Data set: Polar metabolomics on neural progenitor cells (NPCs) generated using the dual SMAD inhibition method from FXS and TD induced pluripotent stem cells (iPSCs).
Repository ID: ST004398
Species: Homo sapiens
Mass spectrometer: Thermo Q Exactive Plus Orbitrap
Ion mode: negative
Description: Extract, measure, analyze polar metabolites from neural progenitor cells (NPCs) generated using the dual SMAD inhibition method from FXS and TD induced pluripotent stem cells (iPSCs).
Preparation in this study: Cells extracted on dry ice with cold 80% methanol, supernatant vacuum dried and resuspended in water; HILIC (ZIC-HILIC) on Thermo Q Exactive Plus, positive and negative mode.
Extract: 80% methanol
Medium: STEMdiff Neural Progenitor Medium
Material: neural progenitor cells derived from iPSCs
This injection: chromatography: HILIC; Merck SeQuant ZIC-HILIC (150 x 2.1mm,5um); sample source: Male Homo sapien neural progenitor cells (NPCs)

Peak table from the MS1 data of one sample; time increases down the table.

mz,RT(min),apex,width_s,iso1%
169.097,6.72,2.4e5,80,-
367.118,6.72,2.1e5,26,-
138.030,6.74,1.3e6,18,-
165.077,6.74,1.1e6,17,-
196.062,6.74,1.1e6,18,-
140.045,6.74,9.8e5,18,-
94.028,6.74,8.2e5,14,-
151.050,6.74,7.6e5,20,-
169.051,6.74,7.3e5,14,-
199.062,6.74,6.2e5,24,-
143.035,6.74,5.6e5,18,-
154.061,6.74,4.9e5,24,-
172.051,6.74,4.8e5,18,-
218.104,6.74,4.5e5,18,-
76.987,6.74,4.4e5,17,-
141.029,6.74,4.3e5,20,-
257.116,6.74,4.3e5,12,-
119.035,6.74,4.0e5,20,-
220.084,6.74,3.8e5,10,-
139.014,6.74,3.6e5,14,-
121.003,6.74,3.5e5,13,-
192.077,6.74,3.3e5,20,-
139.061,6.74,3.1e5,16,-
188.082,6.74,3.1e5,13,-
168.077,6.74,3.0e5,20,-
271.095,6.74,2.9e5,11,-
214.109,6.74,2.8e5,14,-
253.121,6.74,2.4e5,10,-
208.062,6.74,2.4e5,10,-
231.089,6.74,2.4e5,14,-
203.068,6.74,2.1e5,7,-
176.093,6.74,2.1e5,18,-
219.052,6.74,1.9e5,6,-
126.066,6.74,1.8e5,6,-
226.093,6.74,1.6e5,8,-
272.116,6.74,1.4e5,7,-
230.104,6.75,7.1e5,10,-
243.100,6.75,6.7e5,16,-
239.069,6.75,2.5e5,12,-
268.096,6.75,2.3e5,11,-
